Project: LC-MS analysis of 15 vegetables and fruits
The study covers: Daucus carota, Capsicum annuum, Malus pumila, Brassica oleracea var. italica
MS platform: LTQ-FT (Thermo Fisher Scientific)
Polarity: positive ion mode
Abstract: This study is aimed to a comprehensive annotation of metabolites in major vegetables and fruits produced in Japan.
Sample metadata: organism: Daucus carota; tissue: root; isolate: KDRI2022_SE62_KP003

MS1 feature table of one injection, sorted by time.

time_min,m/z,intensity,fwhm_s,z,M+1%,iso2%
9.47,425.953,1.2e5,30,-,-,-
9.52,241.999,5.0e5,27,1,26,30
9.52,192.061,3.1e5,34,-,-,-
9.52,423.954,2.1e5,24,-,-,-
9.52,424.955,1.5e5,24,-,-,-
9.52,537.935,1.1e5,21,-,-,-
9.52,218.983,1.0e5,30,-,-,-
9.52,539.933,7.1e4,14,-,-,-
9.52,538.935,6.7e4,21,-,-,-
9.58,265.015,1.1e6,27,1,26,25
9.58,843.093,1.6e5,30,-,-,-
9.58,964.822,1.3e5,30,-,-,-
9.58,394.973,1.2e5,23,-,-,-
9.58,959.685,9.9e4,27,-,-,-
9.58,967.408,9.4e4,20,-,-,-
9.58,234.961,8.9e4,23,-,-,-
9.58,553.908,8.1e4,20,-,-,-
9.65,677.019,3.0e5,30,-,-,-
9.65,675.748,2.6e5,30,-,-,-
9.65,750.203,2.1e5,34,-,-,-
9.65,614.002,2.0e5,25,-,-,-
9.65,169.046,1.7e5,34,-,-,-
9.65,747.088,1.7e5,23,-,-,-
9.65,197.040,1.6e5,34,-,-,-
9.65,151.035,1.5e5,34,-,-,-
9.65,615.788,9.1e4,30,-,-,-
9.65,751.769,8.9e4,19,-,-,-
9.65,327.985,7.8e4,27,-,-,-
9.65,1124.106,7.5e4,34,-,-,-
9.65,839.160,6.9e4,23,-,-,-
9.70,280.993,6.6e5,26,1,21,17
9.70,257.977,3.9e5,23,1,18,-
9.70,673.218,2.8e5,26,-,-,-
9.70,614.737,2.3e5,34,-,-,-
9.70,213.018,2.1e5,23,-,-,-
9.70,208.039,1.7e5,26,-,-,-
9.70,439.932,1.6e5,26,-,-,-
9.70,671.964,1.3e5,30,-,-,-
9.70,847.058,1.1e5,27,-,-,-
9.70,613.688,1.1e5,30,-,-,-
9.70,610.566,1.0e5,30,-,-,-
9.74,167.013,9.4e4,26,-,-,-
9.74,185.023,7.0e4,26,-,-,-
10.66,662.732,2.0e5,27,-,-,-
10.66,646.758,8.2e4,15,-,-,-
10.66,410.848,7.2e4,19,-,-,-
10.74,678.706,4.3e5,19,-,-,-
10.74,694.680,3.8e5,19,-,-,-
10.74,594.745,3.5e5,19,-,-,-
10.74,510.784,3.4e5,19,-,-,-
10.74,830.655,2.2e5,19,-,-,-
10.74,746.695,2.2e5,23,-,-,-
10.74,680.704,2.2e5,19,-,-,-
10.74,578.770,1.7e5,19,-,-,-
10.74,494.810,1.3e5,40,-,-,-
10.74,258.899,1.1e5,47,-,-,-
10.74,898.644,9.9e4,29,-,-,-
10.74,664.731,8.9e4,27,-,-,-
10.82,613.691,7.4e4,27,-,-,-
10.89,296.803,3.4e5,14,-,-,-
10.89,380.765,3.4e5,14,-,-,-
10.89,616.676,2.8e5,18,-,-,-
10.89,364.791,2.8e5,14,-,-,-
10.89,448.752,2.6e5,14,-,-,-
10.89,548.688,2.0e5,14,-,-,-
10.89,632.649,1.6e5,18,-,-,-
10.89,534.713,1.2e5,25,-,-,-
10.96,936.546,9.7e4,18,-,-,-
11.12,526.757,7.4e5,24,-,-,-
11.12,442.796,7.3e5,24,-,-,-
11.12,610.719,6.9e5,24,1,22,56
11.12,274.873,6.3e5,28,-,-,-
11.12,358.834,5.8e5,24,-,-,-
11.12,678.706,5.0e5,13,-,-,-
11.12,862.605,4.4e5,29,1,42,83
11.12,846.629,3.8e5,12,-,-,-
11.12,594.745,3.8e5,13,-,-,-
11.12,528.755,3.0e5,24,-,-,-
11.12,444.794,2.6e5,24,-,-,-
11.12,426.822,2.5e5,21,-,-,-
11.12,848.627,2.5e5,35,-,-,-
11.12,680.705,2.4e5,13,-,-,-
11.12,360.832,1.6e5,24,-,-,-
11.12,342.861,1.6e5,25,-,-,-
11.12,190.912,1.5e5,46,-,-,-
11.12,208.884,1.5e5,45,-,-,-
11.12,512.782,1.2e5,17,-,-,-
11.12,698.675,1.0e5,24,-,-,-
11.12,850.624,8.3e4,35,-,-,-
11.12,428.820,7.7e4,40,-,-,-
11.12,530.756,7.1e4,17,-,-,-
11.18,290.847,1.8e6,31,1,3,30
11.18,542.731,1.1e6,27,1,8,50
11.18,458.770,1.1e6,27,1,6,39
11.18,694.680,7.2e5,21,1,26,62
11.18,206.886,6.8e5,35,-,-,-
11.18,778.642,5.7e5,21,1,24,69
11.18,946.565,2.6e5,18,1,45,105
11.18,880.576,2.5e5,21,-,-,-
11.18,660.686,1.4e5,18,-,-,-
